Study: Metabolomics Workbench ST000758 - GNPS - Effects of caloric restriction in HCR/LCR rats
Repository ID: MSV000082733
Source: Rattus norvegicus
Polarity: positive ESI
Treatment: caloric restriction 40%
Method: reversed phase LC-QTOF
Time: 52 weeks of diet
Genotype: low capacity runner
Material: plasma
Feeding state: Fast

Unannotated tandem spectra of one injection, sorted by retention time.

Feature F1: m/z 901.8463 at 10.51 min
Ion m/z;abundance (%)
263.237;2
574.491;2
575.500;2
576.506;4
577.516;5
578.522;8
599.504;12
600.506;24
601.519;52
602.523;100
603.535;41
604.538;79
605.551;2
606.552;5
627.532;5
628.538;12
866.764;5
884.778;39
898.911;3

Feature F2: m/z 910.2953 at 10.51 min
Ion m/z;abundance (%)
601.526;1
602.525;3
603.533;1
604.539;3
604.829;2
605.840;14
606.847;19
607.854;15
608.859;15
609.864;12
610.871;9
611.876;6
612.887;3
613.897;1
613.919;1
627.515;1
907.366;1
910.302;100

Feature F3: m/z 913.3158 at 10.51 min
Ion m/z;abundance (%)
264.270;1
607.852;3
608.860;25
609.866;29
610.873;24
611.879;16
612.885;10
613.888;5
614.619;1
614.894;1
894.862;4
895.864;1
910.382;1
913.319;100

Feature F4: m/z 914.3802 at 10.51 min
Ion m/z;abundance (%)
608.858;9
609.866;86
610.872;100
611.879;75
612.884;44
613.889;18
614.894;3

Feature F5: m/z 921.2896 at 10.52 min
Ion m/z;abundance (%)
609.868;1
610.877;1
611.875;1
612.883;1
613.892;3
614.896;8
615.898;15
616.899;13
918.316;1
921.300;100

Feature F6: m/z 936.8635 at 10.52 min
Ion m/z;abundance (%)
264.268;12
614.621;8
632.632;100
918.861;11
936.866;31

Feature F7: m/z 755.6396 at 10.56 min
Ion m/z;abundance (%)
59.063;23
88.110;2
147.119;3
248.235;1
365.132;4
369.357;5
370.349;1
370.369;1
495.436;2
509.461;3
658.501;9
695.213;3
695.498;1
720.530;1
755.640;100

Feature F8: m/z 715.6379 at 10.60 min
Ion m/z;abundance (%)
147.117;4
161.133;4
215.182;3
233.229;2
243.214;3
259.243;3
273.260;2
287.275;3
369.352;86
370.354;100

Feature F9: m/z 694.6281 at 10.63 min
Ion m/z;abundance (%)
147.117;2
148.120;3
149.130;3
161.132;3
162.140;3
217.181;5
221.219;2
245.219;2
247.241;2
248.243;4
258.231;3
260.243;2
369.350;12
370.354;60
371.356;100
372.361;72
373.366;26
577.677;3
579.531;46
597.523;3
677.606;4
694.626;69

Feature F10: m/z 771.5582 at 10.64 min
Ion m/z;abundance (%)
149.134;2
261.256;1
287.266;2
343.194;41
343.227;1
369.350;14
403.204;2
771.555;100

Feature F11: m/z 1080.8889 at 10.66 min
Ion m/z;abundance (%)
149.023;8
167.032;3
261.149;3
279.158;5
369.350;14
391.282;100
408.311;5
690.615;13
1080.905;45

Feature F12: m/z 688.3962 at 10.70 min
Ion m/z;abundance (%)
233.225;2
297.095;3
369.350;100
370.360;11
383.371;5
384.367;7
483.371;6
653.453;2
671.417;11
671.470;5
688.392;8

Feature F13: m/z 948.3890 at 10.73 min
Ion m/z;abundance (%)
88.114;1
102.130;1
369.358;1
601.517;1
610.872;2
611.875;11
612.882;12
612.924;1
613.887;5
614.884;1
629.546;1
631.566;1
642.907;1
642.927;3
643.933;29
644.938;20
645.945;8
646.943;3
829.709;1
945.331;2
948.392;100

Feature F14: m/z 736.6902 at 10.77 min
Ion m/z;abundance (%)
88.079;7
88.113;86
178.999;4
179.179;2
369.356;9
370.351;4
431.277;5
433.250;2
449.293;12
451.271;2
701.568;30
701.723;3
701.764;2
719.491;4
719.565;24
719.593;8
719.625;4
719.732;8
719.763;6
736.685;100

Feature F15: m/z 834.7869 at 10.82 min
Ion m/z;abundance (%)
345.215;7
369.356;5
370.349;3
533.492;4
535.510;18
537.523;83
549.480;3
561.522;77
563.535;11
563.552;4
565.553;4
575.503;23
577.514;8
579.531;3
589.555;6
774.564;16
774.605;4
799.812;3
799.859;5
817.758;17
817.867;4
834.785;100

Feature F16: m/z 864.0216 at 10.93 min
Ion m/z;abundance (%)
536.506;4
561.519;3
562.525;19
563.540;49
564.540;100
565.554;12
566.556;31
575.530;5
577.540;2
578.526;5
578.551;2
589.550;9
590.538;4
590.561;18
592.573;4
603.526;14
604.547;18
846.794;25
847.795;4

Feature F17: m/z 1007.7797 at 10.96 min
Ion m/z;abundance (%)
579.531;14
622.491;3
623.500;3
624.503;2
661.612;10
662.609;15
686.607;6
734.613;3
887.726;3
947.752;100
965.746;2
990.847;5
1007.771;8

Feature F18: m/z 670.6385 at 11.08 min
Ion m/z;abundance (%)
135.118;2
147.117;2
161.131;3
369.352;43
370.354;100
371.357;73
670.639;44

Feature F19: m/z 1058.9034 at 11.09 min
Ion m/z;abundance (%)
149.023;5
167.034;1
261.150;2
279.158;4
369.339;1
369.351;4
391.283;55
408.307;3
408.329;1
429.369;2
430.387;1
647.502;5
668.639;2
713.643;14
737.638;2
737.664;1
761.631;1
998.791;2
1041.877;2
1041.901;2
1041.949;2
1058.906;100

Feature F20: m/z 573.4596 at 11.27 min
Ion m/z;abundance (%)
59.063;68
88.113;7
513.230;80
573.454;100

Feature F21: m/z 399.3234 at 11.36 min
Ion m/z;abundance (%)
88.106;3
88.117;3
98.973;1
147.119;1
163.140;2
173.095;11
199.071;3
227.178;3
256.962;18
274.974;16
296.294;11
299.159;4
338.963;27
356.967;7
380.899;7
381.311;27
382.238;5
382.257;2
382.356;6
382.366;3
382.399;1
399.325;100

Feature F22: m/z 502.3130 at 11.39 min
Ion m/z;abundance (%)
88.113;44
102.130;1
247.208;3
359.195;3
359.203;7
369.351;11
467.417;7
502.318;100

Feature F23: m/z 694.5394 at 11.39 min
Ion m/z;abundance (%)
579.533;100
597.505;8

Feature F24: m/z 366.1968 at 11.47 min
Ion m/z;abundance (%)
88.113;63
201.047;16
279.093;100
295.222;7
306.156;3
331.267;10
349.246;4
366.199;7

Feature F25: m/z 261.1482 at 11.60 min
Ion m/z;abundance (%)
88.113;14
98.976;100
99.977;47
102.132;4
116.986;8
139.996;7
140.007;9
141.005;33
141.010;5
141.037;9
157.043;19
158.995;61
159.033;15
159.041;7
159.917;15
159.993;10
160.004;56
164.970;5
201.024;38
222.797;11
222.901;17
227.181;29

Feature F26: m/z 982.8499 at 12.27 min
Ion m/z;abundance (%)
165.090;4
369.351;68
429.374;2
430.378;3
431.387;41
535.449;9
597.487;5
965.731;22
965.828;41
982.854;100

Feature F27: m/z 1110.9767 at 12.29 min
Ion m/z;abundance (%)
369.352;21
429.371;27
663.571;8
1075.940;37
1093.948;94
1110.974;100

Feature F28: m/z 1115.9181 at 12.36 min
Ion m/z;abundance (%)
452.362;2
615.473;16
685.550;7
686.558;2
687.567;2
963.810;15
1044.848;5
1112.351;1
1115.930;100

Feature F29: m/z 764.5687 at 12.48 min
Ion m/z;abundance (%)
102.128;10
184.072;1
185.074;1
579.533;17
616.178;2
617.178;4
764.572;100

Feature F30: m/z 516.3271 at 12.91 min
Ion m/z;abundance (%)
55.021;3
88.114;11
89.006;2
102.128;52
143.017;14
144.020;6
329.209;8
330.219;21
456.222;23
456.241;3
481.388;2
499.375;8
516.328;100

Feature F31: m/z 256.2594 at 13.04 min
Ion m/z;abundance (%)
59.051;7
77.040;5
88.112;2
89.060;2
102.092;2
105.034;28
113.950;2
119.086;2
133.086;4
154.976;5
163.075;70
239.128;22
239.148;26
256.262;100

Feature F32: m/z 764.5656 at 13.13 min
Ion m/z;abundance (%)
88.113;1
102.129;11
184.073;2
579.534;16
616.175;2
617.181;6
764.574;100

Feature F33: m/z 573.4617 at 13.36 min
Ion m/z;abundance (%)
59.063;20
88.114;1
182.188;8
412.353;1
413.275;1
415.275;4
453.184;3
471.195;2
513.193;4
513.261;3
538.489;5
538.509;1
556.416;2
573.462;100

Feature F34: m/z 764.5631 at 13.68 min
Ion m/z;abundance (%)
88.113;1
102.128;12
184.073;1
413.267;1
579.534;15
616.170;1
616.189;1
617.177;8
764.569;100

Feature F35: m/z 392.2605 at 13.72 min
Ion m/z;abundance (%)
57.073;2
71.087;4
113.133;3
149.023;100
150.027;51
167.034;14
168.037;7
262.152;2
279.159;4
280.162;8

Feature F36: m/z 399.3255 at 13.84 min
Ion m/z;abundance (%)
88.114;2
102.134;2
173.097;5
175.111;1
180.977;1
199.071;2
234.905;1
256.965;16
269.195;2
274.976;3
294.955;2
296.293;2
296.304;1
296.957;1
299.161;7
338.967;46
339.155;5
356.979;7
363.301;1
381.316;20
382.372;4
399.324;100

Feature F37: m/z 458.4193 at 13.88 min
Ion m/z;abundance (%)
88.113;100
102.126;6
121.066;3
132.139;4
133.085;4
180.980;7
315.182;17
397.291;2
398.293;53
416.301;13
424.241;2
441.270;14
441.313;32
458.421;52

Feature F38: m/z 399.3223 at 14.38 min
Ion m/z;abundance (%)
88.114;2
102.128;1
173.097;6
175.108;1
180.980;2
199.071;4
234.897;2
256.965;15
274.975;4
279.054;2
296.294;4
299.161;7
338.967;38
339.153;5
353.321;2
356.976;7
363.301;1
381.313;20
382.346;2
382.365;3
382.398;1
399.323;100

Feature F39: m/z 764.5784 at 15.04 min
Ion m/z;abundance (%)
88.114;1
102.129;13
184.073;1
185.082;1
413.262;1
579.534;17
616.178;2
617.179;6
764.570;100

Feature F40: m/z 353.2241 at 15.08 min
Ion m/z;abundance (%)
86.100;41
88.114;42
98.973;41
102.127;33
128.952;47
150.028;29
178.995;36
221.044;44
230.242;36
232.919;100
232.955;82
250.925;28
262.087;39
276.198;40
280.099;30
292.875;31
293.051;31
293.068;36
293.080;31
335.201;33
336.301;76
336.338;44

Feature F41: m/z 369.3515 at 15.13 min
Ion m/z;abundance (%)
81.071;2
88.112;2
102.128;2
133.101;2
135.118;3
147.116;7
149.133;3
161.132;8
163.149;3
164.954;24
175.148;4
178.962;3
182.965;6
192.960;5
221.007;3
259.243;2
266.979;71
311.126;2
327.078;3
352.197;2
352.238;2
369.351;100

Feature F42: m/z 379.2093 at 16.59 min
Ion m/z;abundance (%)
88.116;4
98.977;6
149.023;45
154.930;5
172.943;16
214.953;100
232.966;23
256.965;24
256.999;17
258.965;48
261.146;4
274.975;17
275.014;18
276.970;4
276.987;7
318.977;4
319.000;7
319.112;19
319.147;4
319.208;4
362.125;6
379.205;25

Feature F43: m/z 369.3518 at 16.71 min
Ion m/z;abundance (%)
88.114;2
102.129;3
135.117;3
147.115;5
161.132;3
164.954;27
175.149;3
178.958;2
182.965;10
192.959;8
221.008;4
266.979;100
308.954;3
309.038;4
309.066;2
311.127;3
327.084;3
334.282;4
351.212;3
369.350;87

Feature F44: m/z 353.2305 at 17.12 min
Ion m/z;abundance (%)
86.098;1
88.114;1
91.056;1
102.129;1
149.020;1
232.917;2
250.931;1
251.012;1
274.850;1
292.972;1
293.001;1
293.057;1
293.174;1
294.248;1
295.220;1
353.230;100

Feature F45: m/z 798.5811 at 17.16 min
Ion m/z;abundance (%)
113.133;2
149.023;18
167.034;6
261.149;3
279.160;7
391.284;100
408.305;4
798.582;14

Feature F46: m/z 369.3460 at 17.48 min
Ion m/z;abundance (%)
88.113;4
119.085;2
135.116;4
147.116;5
161.132;7
164.954;25
178.960;3
182.965;8
192.960;10
215.181;2
221.010;6
266.979;100
309.028;2
309.058;2
311.127;5
327.079;8
369.350;88

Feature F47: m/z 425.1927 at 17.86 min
Ion m/z;abundance (%)
88.113;89
128.955;6
164.922;33
172.939;6
214.984;6
215.027;8
216.974;12
284.864;12
302.904;8
304.899;10
304.962;10
338.092;93
362.826;6
362.994;9
364.892;7
364.918;6
364.973;13
365.027;6
365.277;6
406.821;6
406.886;6
425.196;100

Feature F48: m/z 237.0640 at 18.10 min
Ion m/z;abundance (%)
56.968;3
71.951;2
88.114;6
98.976;100
99.010;4
114.951;4
116.967;13
116.987;5
134.981;5
158.996;62
159.032;30
175.062;3
177.005;28
177.046;9
177.085;4
195.036;20
219.022;10
219.056;12
219.089;7

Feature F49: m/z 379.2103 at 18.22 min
Ion m/z;abundance (%)
149.024;15
154.934;6
172.944;17
196.943;4
198.959;4
214.954;100
216.951;5
232.964;20
256.964;23
257.001;12
257.968;4
258.942;12
258.964;12
274.889;5
274.978;12
275.012;13
276.952;6
276.973;7
318.987;5
319.003;4
319.154;5
379.214;9

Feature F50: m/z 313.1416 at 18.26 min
Ion m/z;abundance (%)
65.039;4
81.071;4
91.056;85
121.027;4
149.024;100
152.109;3
165.122;9
173.130;3
192.889;14
194.932;5
197.047;5
205.085;29
208.935;5
210.928;9
222.128;11
239.065;4
251.855;5
277.220;7
278.188;4
294.908;6
295.223;18
296.202;3
